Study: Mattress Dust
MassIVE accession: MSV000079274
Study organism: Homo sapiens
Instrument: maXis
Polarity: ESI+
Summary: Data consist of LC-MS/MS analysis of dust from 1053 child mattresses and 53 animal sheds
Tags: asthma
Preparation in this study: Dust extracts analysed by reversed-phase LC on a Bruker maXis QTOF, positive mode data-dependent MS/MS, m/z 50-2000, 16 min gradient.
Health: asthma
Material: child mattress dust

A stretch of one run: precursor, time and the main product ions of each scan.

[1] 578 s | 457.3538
457.353 999

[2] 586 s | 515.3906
513.339 72 | 515.391 999

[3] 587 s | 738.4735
133.089 80 | 144.076 150 | 166.088 84 | 177.113 54 | 333.190 87
735.535 96 | 738.473 999

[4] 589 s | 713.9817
133.088 999 | 144.077 539 | 166.091 781 | 175.095 711 | 177.115 530
210.117 600 | 377.218 579

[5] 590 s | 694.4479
133.084 129 | 144.078 84 | 166.092 36 | 177.114 49 | 377.209 34
421.233 40 | 691.414 35 | 691.496 222 | 692.495 96 | 694.445 999

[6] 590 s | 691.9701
133.085 562 | 144.077 999 | 166.087 512 | 177.114 505 | 188.099 570
210.116 393 | 288.153 577 | 333.190 508 | 377.207 685

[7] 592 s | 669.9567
133.086 999 | 144.076 825 | 166.090 390 | 173.080 358 | 177.111 837
188.100 448 | 311.298 414 | 333.184 443 | 377.215 503 | 529.373 331

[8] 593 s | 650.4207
144.076 69 | 177.107 38 | 188.102 50 | 377.223 50 | 647.470 352
648.472 195 | 650.421 999

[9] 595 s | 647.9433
133.085 885 | 144.077 781 | 166.088 559 | 210.119 999 | 333.189 590
646.040 554

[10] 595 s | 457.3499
142.936 49 | 311.306 54 | 455.241 213 | 457.350 999

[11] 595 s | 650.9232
463.250 78 | 647.467 934 | 648.474 714 | 650.920 999

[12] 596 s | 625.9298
133.086 999 | 144.076 732 | 166.090 315 | 177.113 921 | 188.108 318
221.139 395 | 283.258 352 | 331.180 274 | 377.212 766 | 419.229 420

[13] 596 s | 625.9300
133.088 461 | 144.076 509 | 166.089 471 | 177.111 999 | 188.101 280
232.129 277 | 283.264 934 | 284.265 336 | 333.187 275 | 377.211 286

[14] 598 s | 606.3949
144.078 41 | 166.085 53 | 603.443 878 | 604.447 619 | 606.395 999

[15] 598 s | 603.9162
133.087 836 | 144.077 579 | 166.089 277 | 177.113 999 | 333.184 525
377.214 464 | 595.328 289

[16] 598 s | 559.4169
557.358 26 | 559.416 999

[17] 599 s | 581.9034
133.087 552 | 144.076 751 | 166.089 470 | 177.115 357 | 188.100 580
199.131 277 | 221.139 183 | 283.263 999 | 289.155 190 | 377.211 215

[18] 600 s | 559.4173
559.418 999

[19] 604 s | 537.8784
133.086 999 | 144.078 344 | 166.092 350 | 177.112 580 | 188.105 318
333.188 670 | 375.194 321 | 419.227 315 | 535.278 400 | 536.268 493

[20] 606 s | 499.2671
142.940 86 | 144.936 35 | 419.311 36 | 497.335 27 | 499.266 999

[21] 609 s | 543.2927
142.940 95 | 423.344 78 | 463.336 49 | 543.294 999

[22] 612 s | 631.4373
631.344 174 | 631.441 999

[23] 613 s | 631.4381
511.408 41 | 631.440 999

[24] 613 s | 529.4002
115.967 37 | 171.137 59 | 172.137 37 | 283.261 64 | 526.376 40
527.377 56 | 529.393 999

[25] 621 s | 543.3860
483.364 21 | 541.354 19 | 543.386 999

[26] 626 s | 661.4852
661.487 999

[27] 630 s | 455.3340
455.335 999

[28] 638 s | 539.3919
177.110 43 | 539.391 999

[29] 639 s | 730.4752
133.088 103 | 144.077 54 | 166.091 41 | 177.112 65 | 221.141 51
730.476 999

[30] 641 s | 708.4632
133.084 78 | 144.077 51 | 166.089 70 | 177.113 60 | 377.209 63
708.462 999
